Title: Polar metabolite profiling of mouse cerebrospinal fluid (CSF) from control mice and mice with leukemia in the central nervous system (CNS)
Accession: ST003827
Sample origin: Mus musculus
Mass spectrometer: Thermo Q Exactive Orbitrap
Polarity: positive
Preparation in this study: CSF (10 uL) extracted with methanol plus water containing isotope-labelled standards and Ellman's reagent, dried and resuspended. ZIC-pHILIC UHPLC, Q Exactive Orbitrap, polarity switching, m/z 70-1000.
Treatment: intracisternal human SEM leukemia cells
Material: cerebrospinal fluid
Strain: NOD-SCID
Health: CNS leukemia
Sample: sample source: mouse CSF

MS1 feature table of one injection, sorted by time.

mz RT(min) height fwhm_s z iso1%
160.181 11.86 9.2e5 19 - -
197.022 11.86 6.2e5 11 - -
393.113 11.86 5.7e5 14 - -
315.066 11.86 4.4e5 14 - -
259.128 11.86 4.3e5 45 - -
274.040 11.86 4.1e5 14 - -
470.149 11.86 3.0e5 72 - -
252.029 11.86 2.5e5 13 - -
207.061 11.86 2.5e5 78 - -
194.030 11.86 2.3e5 8 - -
364.122 11.86 2.0e5 18 - -
126.128 11.86 2.0e5 343 - -
202.118 11.86 1.7e5 79 - -
109.076 11.86 1.5e5 314 - -
147.029 11.86 1.4e5 26 - -
253.102 11.89 2.2e6 35 1 10
236.051 11.89 1.2e6 11 - -
96.081 11.89 4.6e5 399 - -
196.025 11.89 4.0e5 11 - -
375.054 11.89 3.3e5 27 - -
141.051 11.89 3.1e5 14 - -
388.048 11.89 2.8e5 13 - -
238.038 11.89 2.8e5 8 - -
214.099 11.89 2.0e5 67 - -
152.070 11.89 2.0e5 40 - -
124.112 11.89 1.8e5 308 - -
182.044 11.89 1.7e5 58 - -
290.268 11.89 1.7e5 310 - -
263.076 11.89 1.6e5 14 - -
148.087 11.89 1.6e5 147 - -
124.041 11.92 7.1e5 11 - -
383.128 11.92 6.0e5 21 - -
211.002 11.92 4.3e5 13 - -
82.014 11.92 3.9e5 16 - -
252.107 11.92 2.9e5 18 - -
224.076 11.92 1.9e5 10 - -
228.105 11.92 1.4e5 108 - -
382.133 11.94 5.9e5 16 - -
236.102 11.94 2.0e5 74 - -
463.170 11.94 1.8e5 39 - -
385.144 11.94 1.7e5 22 - -
252.118 11.94 1.6e5 8 - -
244.045 11.97 8.0e5 19 - -
619.165 11.97 7.7e5 14 1 22
289.102 11.97 5.2e5 13 - -
334.087 11.97 2.8e5 22 - -
613.158 12.00 2.7e5 13 - -
375.102 12.00 2.3e5 24 - -
380.081 12.00 1.4e5 39 - -
375.223 12.03 1.0e6 16 1 16
387.054 12.03 2.4e5 29 - -
264.053 12.03 1.8e5 10 - -
188.115 12.05 9.8e5 16 2 23
342.102 12.08 1.8e5 23 - -
391.086 12.08 1.8e5 34 - -
185.128 12.08 1.7e5 19 - -
302.050 12.08 1.5e5 32 - -
305.050 12.08 1.3e5 8 - -
100.087 12.11 1.5e6 35 - -
340.123 12.11 8.9e5 23 - -
369.249 12.11 8.4e5 26 1 21
261.060 12.11 2.7e5 16 - -
271.044 12.11 2.6e5 13 - -
369.081 12.11 2.6e5 16 - -
279.070 12.11 2.1e5 18 - -
277.066 12.11 2.1e5 14 - -
504.097 12.11 2.0e5 32 - -
334.112 12.11 1.8e5 26 - -
206.083 12.11 1.8e5 113 - -
395.081 12.11 1.8e5 13 - -
299.039 12.11 1.8e5 19 - -
409.097 12.11 1.8e5 19 - -
467.114 12.11 1.7e5 27 - -
289.055 12.11 1.7e5 14 - -
432.076 12.11 1.6e5 21 - -
142.938 12.11 1.6e5 18 - -
450.087 12.11 1.6e5 77 - -
172.024 12.11 1.5e5 10 - -
249.071 12.11 1.5e5 11 - -
245.076 12.11 1.5e5 8 - -
208.060 12.11 1.4e5 111 - -
110.060 12.11 1.3e5 74 - -
405.065 12.11 1.3e5 13 - -
301.055 12.11 1.2e5 11 - -
201.039 12.13 6.7e5 15 - -
333.055 12.13 1.8e5 10 - -
260.001 12.13 1.7e5 11 - -
283.044 12.13 1.5e5 11 - -
277.055 12.13 1.3e5 13 - -
326.071 12.13 1.2e5 13 - -
181.097 12.13 1.2e5 118 - -
244.023 12.16 3.3e5 15 - -
212.084 12.16 1.8e5 111 - -
133.028 12.16 1.7e5 8 - -
476.102 12.16 1.6e5 66 - -
297.056 12.19 2.3e6 13 1 17
191.139 12.19 2.1e6 16 1 9
353.997 12.19 7.2e5 11 - -
280.066 12.19 3.6e5 18 - -
336.055 12.19 2.2e5 31 - -
202.997 12.19 2.0e5 13 - -
136.062 12.19 1.8e5 32 - -
465.925 12.19 1.6e5 8 - -
270.060 12.19 1.6e5 52 - -
484.129 12.19 1.3e5 26 - -
256.030 12.21 1.3e6 15 1 16
312.970 12.21 2.4e5 11 - -
312.071 12.21 1.2e5 26 - -
382.097 12.24 4.0e5 18 - -
379.134 12.24 1.8e5 16 - -
240.071 12.24 1.5e5 8 - -
215.016 12.24 1.2e5 11 - -
116.070 12.27 1.5e6 19 - -
133.097 12.27 1.1e6 18 - -
264.071 12.27 1.0e6 16 - -
212.212 12.27 5.3e5 451 - -
268.102 12.27 2.9e5 13 - -
74.098 12.27 2.6e5 35 - -
295.059 12.27 2.2e5 15 - -
499.071 12.27 2.2e5 34 - -
274.040 12.27 1.5e5 13 - -
371.060 12.27 1.5e5 58 - -
496.129 12.27 1.3e5 24 - -
470.113 12.27 1.3e5 18 - -
112.058 12.27 1.3e5 207 - -
181.990 12.27 1.2e5 27 - -
357.249 12.29 3.6e5 27 - -
115.086 12.32 4.4e5 19 - -
218.149 12.32 1.8e5 23 - -
189.134 12.35 7.6e5 18 - -
368.081 12.35 4.0e5 26 - -
350.071 12.35 3.4e5 21 - -
474.099 12.35 2.4e5 11 - -
128.143 12.35 1.9e5 198 - -
169.170 12.35 1.3e5 123 - -
286.139 12.35 1.3e5 57 - -
363.066 12.37 2.8e5 15 - -
409.144 12.40 1.2e6 13 1 16
139.018 12.43 1.1e6 23 - -
269.061 12.43 8.8e5 15 - -
285.039 12.43 3.8e5 11 - -
206.066 12.43 3.7e5 16 - -
443.060 12.43 2.7e5 13 - -
331.076 12.43 1.8e5 16 - -
386.069 12.46 6.8e5 15 - -
97.991 12.46 4.4e5 18 - -
427.082 12.46 2.3e5 13 - -
180.044 12.46 2.1e5 29 - -
271.058 12.46 1.4e5 15 - -
136.062 12.48 1.5e5 8 - -
362.082 12.48 1.4e5 8 - -
440.103 12.48 1.4e5 60 - -
477.084 12.48 1.2e5 48 - -
348.091 12.51 3.9e5 16 - -
185.164 12.51 2.3e5 334 - -
384.076 12.51 2.0e5 56 - -
161.071 12.51 1.2e5 255 - -
492.193 12.51 1.2e5 11 - -
479.197 12.54 1.7e6 15 1 21
208.045 12.54 1.2e6 16 - -
451.166 12.54 3.2e5 11 - -
368.118 12.54 2.9e5 34 - -
257.113 12.54 2.6e5 134 - -
131.081 12.54 1.8e5 55 - -
212.104 12.54 1.6e5 36 - -
152.082 12.54 1.3e5 298 - -
262.055 12.54 1.3e5 31 - -
171.185 12.54 1.2e5 170 - -
203.102 12.56 2.2e6 65 1 9
434.140 12.56 2.2e6 13 1 15
132.077 12.56 1.7e6 6 - -
173.092 12.56 9.3e5 71 - -
249.107 12.56 9.1e5 6 - -
231.097 12.56 8.9e5 8 - -
456.121 12.56 5.8e5 15 1 21
219.097 12.56 5.5e5 19 - -
309.128 12.56 4.9e5 8 - -
247.092 12.56 4.9e5 8 - -
277.102 12.56 3.1e5 8 - -
321.128 12.56 2.7e5 55 - -
233.113 12.56 2.3e5 42 - -
414.005 12.56 1.9e5 39 - -
157.097 12.56 1.9e5 21 - -
259.092 12.56 1.7e5 10 - -
229.081 12.56 1.7e5 24 - -
217.082 12.56 1.6e5 13 - -
220.081 12.56 1.4e5 16 - -
213.123 12.56 1.4e5 151 - -
261.107 12.56 1.3e5 13 - -
164.055 12.56 1.2e5 42 - -
182.165 12.59 8.0e5 448 - -
156.149 12.59 3.5e5 348 - -
97.076 12.59 1.3e5 242 - -
301.066 12.64 3.4e5 15 - -
136.061 12.64 1.6e5 16 - -
390.065 12.64 1.5e5 32 - -
184.181 12.67 2.0e6 343 - -
141.138 12.67 1.7e6 418 - -
354.102 12.70 4.8e5 15 - -
210.196 12.70 4.2e5 392 - -
309.044 12.70 3.8e5 13 - -
332.060 12.70 3.1e5 18 - -
744.497 12.70 2.3e5 23 - -
331.026 12.70 1.8e5 13 - -
379.043 12.70 1.8e5 11 - -
744.678 12.72 1.9e5 40 - -
354.066 12.72 1.4e5 60 - -
267.118 12.75 1.4e5 37 - -
284.060 12.78 1.9e5 102 - -
336.055 12.78 1.6e5 29 - -
480.097 12.80 4.2e5 19 1 21
463.070 12.80 1.5e5 19 - -
402.087 12.80 1.4e5 11 - -
186.089 12.80 1.2e5 76 - -
266.113 12.83 3.5e5 58 - -
230.113 12.83 3.0e5 52 - -
435.076 12.83 1.4e5 18 - -
399.123 12.86 2.1e5 19 - -
422.128 12.86 1.4e5 19 - -
145.069 12.86 1.3e5 108 - -
434.128 12.86 1.2e5 15 - -
350.107 12.86 1.2e5 26 - -
289.139 12.89 2.2e5 34 - -
364.123 12.89 2.2e5 21 - -
376.048 12.89 1.2e5 27 - -
384.113 12.91 9.9e5 11 1 12
339.055 12.91 7.9e5 13 - -
361.037 12.91 3.0e5 15 - -
468.097 12.91 1.5e5 24 - -
371.092 12.91 1.2e5 19 - -
424.144 12.91 1.2e5 18 - -
244.045 12.91 1.2e5 24 - -
322.112 12.94 2.9e5 13 - -
277.055 12.94 2.2e5 11 - -
318.081 12.97 7.2e5 15 1 14
330.081 12.97 4.7e5 19 1 17
744.861 12.97 2.3e5 34 - -
186.123 12.97 2.1e5 346 - -
177.087 12.97 1.3e5 53 - -
456.097 12.99 1.6e5 16 - -
744.587 12.99 1.6e5 29 - -
340.064 12.99 1.3e5 10 - -
260.171 13.02 1.3e5 15 - -
74.094 13.05 2.4e5 24 - -
744.769 13.05 1.7e5 31 - -
211.071 13.05 1.5e5 165 - -
232.027 13.05 1.4e5 8 - -
453.086 13.05 1.4e5 23 - -
347.032 13.05 1.4e5 39 - -
74.079 13.05 1.3e5 183 - -
178.061 13.05 1.2e5 126 - -
408.113 13.07 3.4e5 13 - -
204.032 13.07 2.4e5 15 - -
186.022 13.07 2.3e5 15 - -
380.081 13.13 1.2e5 13 - -
819.148 13.16 2.2e5 11 - -
149.117 13.16 1.2e5 19 - -
325.160 13.16 1.2e5 13 - -
147.106 13.18 1.9e5 11 - -
147.108 13.18 1.7e5 11 - -
147.065 13.18 1.3e5 21 - -
84.081 13.21 1.2e6 21 1 8
189.087 13.21 1.1e6 36 1 8
129.102 13.21 8.1e5 18 - -
186.196 13.21 6.7e5 378 1 16
148.110 13.21 2.4e5 18 - -
363.055 13.21 1.9e5 18 - -
137.116 13.21 1.2e5 16 - -
487.212 13.21 1.2e5 11 - -
270.148 13.24 8.8e5 19 1 9
358.200 13.24 3.2e5 15 - -
191.102 13.24 2.4e5 24 - -
90.094 13.24 2.0e5 21 - -
173.128 13.24 2.0e5 18 - -
309.128 13.24 1.7e5 45 - -
212.105 13.24 1.6e5 55 - -
474.086 13.24 1.4e5 55 - -
191.076 13.24 1.3e5 16 - -
154.130 13.24 1.2e5 11 - -
147.107 13.26 2.0e5 16 - -
136.100 13.26 1.7e5 21 - -
154.123 13.29 3.6e5 18 - -
157.170 13.29 1.2e5 128 - -
309.045 13.32 1.7e5 21 - -
142.142 13.32 1.6e5 225 - -
210.087 13.32 1.2e5 146 - -
163.071 13.37 1.4e6 55 1 8
140.082 13.37 1.2e5 297 - -
135.101 13.40 9.1e5 354 - -
128.070 13.40 6.9e5 75 - -
366.066 13.40 4.0e5 16 - -
339.055 13.40 3.6e5 21 - -
191.164 13.43 2.2e5 345 - -
429.278 13.43 1.9e5 260 - -
385.124 13.43 1.4e5 11 - -
354.102 13.43 1.3e5 13 - -
74.113 13.43 1.2e5 115 - -
413.154 13.45 4.6e5 11 - -
74.094 13.51 2.6e5 21 - -
356.081 13.51 2.1e5 21 - -
212.085 13.51 1.5e5 68 - -
243.097 13.53 2.3e5 57 - -
354.987 13.53 1.8e5 208 - -
361.037 13.53 1.4e5 24 - -
175.108 13.59 1.9e5 23 - -
185.117 13.59 1.7e5 18 - -
260.123 13.59 1.6e5 29 - -
175.110 13.64 4.3e5 18 - -
116.070 13.64 4.3e5 26 - -
70.065 13.64 3.3e5 45 - -
407.092 13.64 2.1e5 16 - -
175.129 13.67 2.0e5 23 - -
207.109 13.67 1.7e5 18 - -
175.056 13.67 1.3e5 21 - -
158.092 13.70 7.9e5 21 - -
175.111 13.70 5.1e5 18 - -
185.118 13.70 2.9e5 16 - -
167.103 13.70 2.5e5 23 - -
123.084 13.70 1.5e5 278 - -
157.108 13.70 1.2e5 16 - -
386.206 13.70 1.2e5 15 - -
219.108 13.70 1.2e5 11 - -
176.116 13.72 1.0e6 21 1 7
322.076 13.72 9.5e5 11 1 12
130.097 13.72 6.0e5 19 - -
367.134 13.72 5.8e5 15 1 13
184.130 13.72 5.7e5 21 - -
392.287 13.72 4.3e5 486 - -
138.105 13.72 2.8e5 15 - -
197.101 13.72 2.5e5 18 - -
184.124 13.75 2.2e6 21 - -
431.383 13.75 2.8e5 257 - -
122.084 13.75 2.7e5 26 - -
161.092 13.75 2.6e5 120 - -
344.058 13.75 2.4e5 13 - -
279.158 13.75 1.9e5 292 - -
199.180 13.75 1.9e5 306 - -
187.131 13.75 1.8e5 18 - -
118.122 13.75 1.8e5 311 - -
117.138 13.78 4.0e5 286 - -
257.153 13.78 2.9e5 76 - -
122.081 13.80 2.0e6 34 - -
212.103 13.80 1.8e5 232 - -
273.253 13.80 1.8e5 292 - -
241.059 13.80 1.3e5 88 - -
708.509 13.83 1.2e5 105 - -
190.050 13.91 1.5e5 279 - -
142.122 13.94 1.8e5 335 - -
114.111 13.97 6.2e5 413 - -
116.107 13.97 6.0e5 461 - -
141.113 13.97 1.6e5 148 - -
145.170 13.99 4.3e5 346 - -
285.199 14.07 2.8e5 206 - -
189.134 14.10 5.5e5 21 - -
279.118 14.10 1.6e5 41 - -
72.081 14.13 1.6e6 335 - -
96.044 14.13 1.4e5 177 - -
247.092 14.15 1.2e5 34 - -
212.084 14.18 1.8e5 44 - -
83.060 14.21 2.3e6 67 - -
75.100 14.21 1.8e6 143 - -
159.149 14.21 1.6e6 350 - -
116.126 14.21 3.3e5 343 - -
317.061 14.21 2.2e5 11 - -
313.175 14.21 1.4e5 286 - -
237.196 14.24 1.5e5 297 - -
358.233 14.29 1.8e5 282 - -
109.101 14.29 1.5e5 229 - -
173.136 14.29 1.5e5 271 - -
132.077 14.32 6.7e5 8 - -
249.107 14.32 3.8e5 21 - -
231.097 14.32 3.1e5 11 - -
362.071 14.32 1.3e5 16 - -
205.082 14.40 7.9e5 26 - -
158.165 14.51 1.4e6 287 1 10
157.133 14.51 8.6e5 354 - -
236.123 14.51 3.2e5 34 - -
160.152 14.51 1.8e5 240 - -
284.196 14.53 1.6e6 303 - -
428.274 14.53 6.4e5 282 - -
221.113 14.53 2.1e5 36 - -
168.138 14.53 1.8e5 227 - -
228.195 14.59 5.3e5 342 - -
136.062 14.62 2.2e5 258 - -
85.076 14.62 1.8e5 327 - -
212.085 14.62 1.5e5 65 - -
155.106 14.72 2.0e5 308 - -
119.081 14.75 7.2e5 63 - -
286.116 14.80 1.9e5 216 - -
165.068 14.91 1.2e5 130 - -
464.372 15.08 1.8e5 158 - -
141.051 15.08 1.3e5 269 - -
83.060 15.10 2.2e6 73 - -
132.077 15.16 1.0e6 7 - -
249.107 15.16 5.9e5 7 - -
189.087 15.16 5.4e5 39 - -
231.097 15.16 5.0e5 7 - -
219.097 15.16 2.9e5 7 - -
207.097 15.27 1.1e6 33 1 10
257.932 15.35 2.6e5 24 - -
